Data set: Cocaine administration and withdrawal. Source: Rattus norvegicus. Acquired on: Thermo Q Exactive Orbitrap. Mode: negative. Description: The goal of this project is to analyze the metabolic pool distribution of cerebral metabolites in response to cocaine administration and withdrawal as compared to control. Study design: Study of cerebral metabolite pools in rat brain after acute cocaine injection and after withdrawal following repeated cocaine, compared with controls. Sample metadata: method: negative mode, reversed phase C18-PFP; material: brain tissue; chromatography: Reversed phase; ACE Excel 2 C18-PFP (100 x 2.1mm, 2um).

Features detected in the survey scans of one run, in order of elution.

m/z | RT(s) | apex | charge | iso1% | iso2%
766.6 | 311 | 1.6e4 | - | - | -
788.2 | 311 | 1.6e4 | - | - | -
826.4 | 311 | 1.5e4 | - | - | -
917.0 | 311 | 1.0e4 | 1 | 90 | -
765.6 | 311 | 1.0e4 | - | - | -
941.3 | 311 | 8.7e3 | - | - | -
264.3 | 311 | 8.4e3 | - | - | -
845.5 | 311 | 8.3e3 | - | - | -
890.9 | 311 | 8.2e3 | - | - | -
386.3 | 311 | 7.7e3 | - | - | -
829.3 | 311 | 7.4e3 | - | - | -
706.2 | 311 | 7.4e3 | - | - | -
433.3 | 311 | 7.2e3 | - | - | -
348.3 | 311 | 6.8e3 | - | - | -
823.0 | 311 | 6.6e3 | - | - | -
748.6 | 311 | 5.7e3 | - | - | -
428.1 | 311 | 2.7e4 | 1 | 29 | -
446.3 | 311 | 2.2e4 | - | - | -
235.2 | 311 | 1.7e4 | - | - | -
648.7 | 311 | 1.7e4 | - | - | -
417.2 | 311 | 1.7e4 | - | - | -
846.6 | 311 | 1.5e4 | - | - | -
266.3 | 311 | 1.4e4 | - | - | -
384.4 | 311 | 1.4e4 | - | - | -
385.3 | 311 | 1.3e4 | - | - | -
986.7 | 311 | 1.0e4 | - | - | -
912.4 | 311 | 9.6e3 | - | - | -
944.9 | 311 | 9.4e3 | 1 | 56 | -
434.4 | 311 | 9.2e3 | - | - | -
964.4 | 311 | 8.7e3 | - | - | -
939.1 | 311 | 8.4e3 | - | - | -
770.5 | 311 | 8.1e3 | - | - | -
751.6 | 311 | 7.8e3 | - | - | -
726.3 | 311 | 6.5e3 | - | - | -
731.3 | 311 | 6.4e3 | - | - | -
165.1 | 311 | 5.7e3 | - | - | -
370.4 | 312 | 2.2e4 | - | - | -
901.4 | 312 | 1.9e4 | - | - | -
644.9 | 312 | 1.1e4 | - | - | -
978.6 | 312 | 1.0e4 | - | - | -
